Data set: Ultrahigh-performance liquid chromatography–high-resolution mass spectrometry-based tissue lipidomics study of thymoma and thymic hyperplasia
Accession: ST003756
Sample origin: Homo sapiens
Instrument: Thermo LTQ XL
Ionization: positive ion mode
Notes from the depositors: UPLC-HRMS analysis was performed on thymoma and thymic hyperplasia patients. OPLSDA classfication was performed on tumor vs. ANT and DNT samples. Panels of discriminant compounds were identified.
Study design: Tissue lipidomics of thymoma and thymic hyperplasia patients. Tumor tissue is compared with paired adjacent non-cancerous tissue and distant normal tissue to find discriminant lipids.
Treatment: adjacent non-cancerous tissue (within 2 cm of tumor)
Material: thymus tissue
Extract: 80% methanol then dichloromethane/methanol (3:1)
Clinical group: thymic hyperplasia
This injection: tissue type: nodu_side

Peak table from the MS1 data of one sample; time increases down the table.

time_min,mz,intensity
6.31,784.520,2.1e4
6.31,782.289,2.0e4
6.31,966.427,1.8e4
6.31,785.120,1.5e4
6.31,241.612,1.3e4
6.31,783.059,1.2e4
6.31,430.408,1.2e4
6.33,820.523,4.6e4
6.33,782.334,2.8e4
6.33,818.604,2.7e4
6.33,762.551,2.2e4
6.33,782.244,1.7e4
6.33,782.937,1.4e4
6.33,775.546,1.4e4
6.33,623.485,1.1e4
6.34,732.524,4.5e4
6.34,786.592,2.9e4
6.34,195.896,2.8e4
6.34,783.444,2.5e4
6.34,801.543,2.4e4
6.34,195.770,2.3e4
6.34,782.837,2.1e4
6.34,173.907,2.0e4
6.34,782.200,2.0e4
6.34,782.182,1.8e4
6.34,783.824,1.6e4
6.34,1165.907,1.5e4
6.34,782.994,1.5e4
6.34,782.952,1.5e4
6.34,899.543,1.4e4
6.34,410.762,1.4e4
6.34,796.584,1.1e4
6.35,783.638,6.0e4
6.35,732.583,5.0e4
6.35,782.304,2.6e4
6.35,793.561,2.4e4
6.35,782.210,1.8e4
6.35,783.800,1.8e4
6.35,782.173,1.5e4
6.35,173.795,1.5e4
6.35,768.560,1.5e4
6.35,756.057,1.4e4
6.35,783.809,1.2e4
6.35,787.579,1.1e4
6.37,195.645,6.4e4
6.37,198.088,4.9e4
6.37,732.535,4.8e4
6.37,782.255,2.4e4
6.37,782.261,1.5e4
6.37,782.971,1.4e4
6.37,783.124,1.3e4
6.37,781.573,1.3e4
6.37,784.844,1.2e4
6.37,785.522,1.1e4
6.38,782.476,6.3e4
6.38,782.659,6.1e4
6.38,198.086,5.6e4
6.38,782.461,5.6e4
6.38,782.429,4.5e4
6.38,782.412,4.0e4
6.38,783.478,3.6e4
6.38,783.661,3.2e4
6.38,782.756,2.9e4
6.38,782.340,2.6e4
6.38,782.293,2.5e4
6.38,429.525,2.4e4
6.38,782.272,2.3e4
6.38,783.415,2.2e4
6.38,866.520,1.7e4
6.38,802.043,1.5e4
6.38,782.061,1.4e4
6.38,783.023,1.3e4
6.38,1145.832,1.3e4
6.38,788.968,1.1e4
6.40,782.679,6.1e4
6.40,785.596,5.0e4
6.40,199.960,3.3e4
6.40,782.378,3.0e4
6.40,273.494,2.5e4
6.40,898.537,2.2e4
6.40,782.824,1.8e4
6.40,819.607,1.3e4
6.40,814.548,1.2e4
6.41,808.506,2.2e4
6.41,704.642,1.9e4
6.41,782.866,1.8e4
6.41,782.353,1.7e4
6.41,762.048,1.7e4
6.41,808.462,1.6e4
6.41,807.072,1.1e4
6.43,704.552,4.8e4
6.43,783.526,4.4e4
6.43,904.589,4.0e4
6.43,808.660,3.5e4
6.43,703.705,2.3e4
6.43,741.532,2.1e4
6.43,744.518,1.6e4
6.43,808.725,1.5e4
6.43,810.564,1.2e4
6.43,198.857,1.2e4
6.43,122.125,1.1e4
6.44,783.625,4.1e4
6.44,202.149,2.5e4
6.44,793.563,2.2e4
6.44,783.487,1.8e4
6.46,782.669,4.3e4
6.46,809.640,2.2e4
6.46,703.466,1.9e4
6.46,703.737,1.4e4
6.46,860.614,1.2e4
6.47,703.537,6.6e4
6.47,928.589,6.1e4
6.47,661.529,2.9e4
6.47,905.593,2.3e4
6.47,732.604,1.5e4
6.47,202.400,1.3e4
6.47,198.006,1.1e4
6.49,830.565,3.7e4
6.49,808.517,3.5e4
6.49,808.673,2.7e4
6.49,884.614,1.5e4
6.49,715.554,1.2e4
6.49,250.956,1.2e4
6.49,386.353,1.2e4
6.50,808.625,1.0e5
6.50,808.564,1.0e5
6.50,808.546,6.9e4
6.50,704.611,6.9e4
6.50,809.617,4.6e4
6.50,732.587,4.4e4
6.50,509.503,2.9e4
6.50,704.523,2.7e4
6.50,703.699,2.5e4
6.50,728.560,2.5e4
6.50,754.536,2.1e4
6.50,732.498,1.4e4
6.50,754.577,1.3e4
6.52,768.591,7.9e4
6.52,703.640,4.8e4
6.52,429.405,3.8e4
6.52,808.507,1.8e4
6.52,930.606,1.5e4
6.52,704.661,1.4e4
6.52,742.538,1.4e4
6.53,776.580,1.5e4
6.53,406.329,1.3e4
6.53,781.619,1.1e4
6.55,274.275,1.3e4
6.56,816.589,3.1e4
6.56,743.054,1.8e4
6.56,703.495,1.6e4
6.58,182.577,1.6e4
6.58,198.167,1.2e4
6.59,198.086,7.8e4
6.59,758.418,6.8e4
6.59,774.542,3.9e4
6.59,757.997,1.2e4
6.61,758.439,7.5e4
6.61,842.520,3.2e4
6.61,758.952,2.4e4
6.61,758.144,2.0e4
6.61,759.001,1.9e4
6.62,758.799,5.8e4
6.62,796.523,5.7e4
6.62,785.605,5.3e4
6.62,758.868,4.8e4
6.62,199.964,4.5e4
6.62,758.830,4.5e4
6.62,758.905,3.3e4
6.62,759.868,2.3e4
6.62,1148.344,2.1e4
6.62,758.185,2.1e4
6.62,759.200,2.0e4
6.62,760.104,1.6e4
6.62,1156.832,1.6e4
6.62,760.272,1.5e4
6.62,283.645,1.5e4
6.62,1142.914,1.3e4
6.64,198.089,7.1e4
6.64,168.685,4.5e4
6.64,761.002,4.2e4
6.64,758.921,3.1e4
6.64,758.959,2.9e4
6.64,769.559,2.9e4
6.64,759.181,2.6e4
6.64,759.977,2.1e4
6.64,759.895,2.0e4
6.64,759.961,1.9e4
6.64,757.971,1.9e4
6.64,190.146,1.9e4
6.64,1172.333,1.8e4
6.64,758.032,1.7e4
6.64,757.663,1.7e4
6.64,761.352,1.6e4
6.64,758.053,1.6e4
6.64,758.024,1.4e4
6.65,759.662,7.2e4
6.65,759.470,6.3e4
6.65,799.832,3.1e4
6.65,757.572,3.1e4
6.65,273.494,2.9e4
6.65,759.134,2.7e4
6.65,758.940,2.4e4
6.65,759.153,2.2e4
6.65,760.814,2.0e4
6.65,760.019,1.7e4
6.65,757.985,1.5e4
6.65,761.122,1.4e4
6.66,189.896,4.6e4
6.66,758.895,4.2e4
6.66,758.299,4.2e4
6.66,777.540,3.8e4
6.66,759.778,3.2e4
6.66,759.285,3.2e4
6.66,758.231,2.7e4
6.66,758.205,2.5e4
6.66,758.196,2.3e4
6.66,758.930,2.3e4
6.66,759.937,2.1e4
6.66,241.602,1.6e4
6.66,1158.836,1.3e4
6.66,792.348,1.2e4
6.68,189.645,1.1e5
6.68,758.327,6.0e4
6.68,189.770,5.9e4
6.68,199.961,5.4e4
6.68,759.452,3.8e4
6.68,758.279,3.7e4
6.68,874.537,3.6e4
6.68,759.868,3.5e4
6.68,758.839,3.5e4
6.68,759.824,3.4e4
6.68,758.109,3.2e4
6.68,429.510,3.1e4
6.68,758.099,3.1e4
6.68,812.542,3.1e4
6.68,759.333,3.0e4
6.68,758.165,3.0e4
6.68,758.244,2.9e4
6.68,758.221,2.9e4
6.68,760.780,2.7e4
6.68,758.134,2.5e4
6.68,764.675,2.5e4
6.68,752.542,2.3e4
6.68,762.008,2.1e4
6.68,758.973,2.1e4
6.68,759.076,2.1e4
6.68,758.039,1.9e4
6.68,760.797,1.9e4
6.68,398.762,1.6e4
6.68,760.405,1.3e4
6.69,283.742,9.5e4
6.69,761.595,9.4e4
6.69,725.532,6.4e4
6.69,758.856,5.5e4
6.69,758.876,5.4e4
6.69,758.267,4.3e4
6.69,758.288,4.2e4
6.69,758.311,3.8e4
6.69,759.810,3.3e4
6.69,758.150,3.0e4
6.69,758.989,3.0e4
6.69,759.246,3.0e4
6.69,759.028,2.6e4
6.69,758.175,2.5e4
6.69,966.391,2.5e4
6.69,760.936,2.2e4
6.69,759.839,2.0e4
6.69,761.155,1.9e4
6.69,758.965,1.9e4
6.69,315.558,1.8e4
6.69,846.540,1.7e4
6.69,761.250,1.6e4
6.69,761.705,1.4e4
6.69,198.170,1.3e4
6.69,757.933,1.3e4
6.71,758.456,8.8e4
6.71,758.712,8.0e4
6.71,778.043,4.0e4
6.71,758.122,3.3e4
6.71,759.013,2.9e4
6.71,758.980,2.5e4
6.71,758.064,2.1e4
6.71,1172.834,1.9e4
6.72,759.167,2.4e4
6.72,759.053,2.3e4
6.72,759.020,2.2e4
6.72,760.714,1.7e4
6.72,760.392,1.6e4
6.74,759.528,7.8e4
6.74,759.497,6.7e4
6.74,784.691,3.3e4
6.74,838.560,3.1e4
6.74,820.583,2.5e4
6.74,758.214,2.4e4
6.74,793.549,2.3e4
6.74,700.520,2.0e4
6.74,761.612,1.9e4
6.74,760.737,1.8e4
6.74,171.464,1.5e4
6.75,198.091,7.7e4
6.75,784.652,6.7e4
6.75,784.503,5.4e4
6.75,784.523,5.1e4
6.75,760.618,4.3e4
6.75,783.552,3.1e4
6.75,171.352,2.3e4
6.77,785.549,5.2e4
6.77,199.958,4.8e4
6.77,784.724,2.8e4
6.77,784.703,2.8e4
6.77,192.856,2.2e4
6.77,783.604,1.9e4
6.77,785.488,1.5e4
6.77,782.505,1.3e4
6.77,192.978,1.3e4
6.78,196.149,4.2e4
6.78,196.399,1.9e4
6.78,618.492,1.9e4
6.78,192.984,1.1e4
6.79,758.410,3.6e4
6.79,822.541,2.0e4
6.79,241.599,1.7e4
6.79,757.553,1.5e4
6.79,782.633,1.5e4
6.79,758.252,1.4e4
6.79,833.586,1.2e4
6.81,690.507,3.7e4
6.81,718.538,2.6e4
6.81,785.701,1.3e4
6.82,854.574,9.3e4
6.82,726.534,1.5e4
6.84,784.491,2.7e4
6.84,760.521,1.7e4
6.84,783.069,1.3e4
6.84,705.507,1.1e4
6.85,199.961,3.7e4
6.85,759.711,2.0e4
6.85,730.575,1.9e4
6.87,706.618,3.0e4
6.87,743.533,1.8e4
6.87,1141.909,1.5e4
6.87,783.542,1.5e4
6.88,632.524,9.0e4
6.88,904.540,3.7e4
6.88,808.552,2.4e4
6.88,905.631,2.3e4
6.88,904.504,1.8e4
6.88,957.526,1.7e4
6.88,226.151,1.4e4
6.90,887.562,6.7e4
6.90,744.557,1.7e4
6.90,176.400,1.5e4
6.90,705.688,1.1e4
6.91,199.957,3.7e4
6.91,100.735,3.2e4
6.91,740.558,2.1e4
6.91,241.593,1.2e4
6.91,429.372,1.1e4
6.93,627.534,5.5e4
6.93,909.544,2.5e4
6.93,429.497,2.3e4
6.93,750.547,2.1e4
6.93,782.619,1.7e4
6.93,758.807,1.6e4
6.93,759.774,1.4e4
6.94,930.605,4.6e4
6.94,767.559,3.1e4
6.94,758.884,1.9e4
6.94,781.621,1.7e4
6.94,933.624,1.1e4
6.96,792.553,9.2e4
6.96,904.558,3.5e4
6.96,705.553,2.4e4
6.96,758.829,2.4e4
6.96,904.687,1.4e4
6.97,758.465,4.5e4
6.97,904.640,4.2e4
6.97,760.643,1.6e4
6.97,757.568,1.5e4
6.97,889.573,1.4e4
6.97,760.487,1.3e4
6.97,807.637,1.2e4
6.97,808.633,1.1e4
6.99,904.627,5.6e4
6.99,904.553,4.5e4
6.99,524.503,2.8e4
6.99,808.612,2.7e4
6.99,808.552,2.1e4
6.99,932.624,2.0e4
6.99,810.567,1.8e4
6.99,274.275,1.4e4
6.99,184.170,1.3e4
6.99,758.984,1.2e4
6.99,627.495,1.2e4
6.99,751.551,1.2e4
7.00,810.629,2.2e4
7.00,759.435,1.9e4
7.00,810.641,1.5e4
7.00,760.768,1.1e4
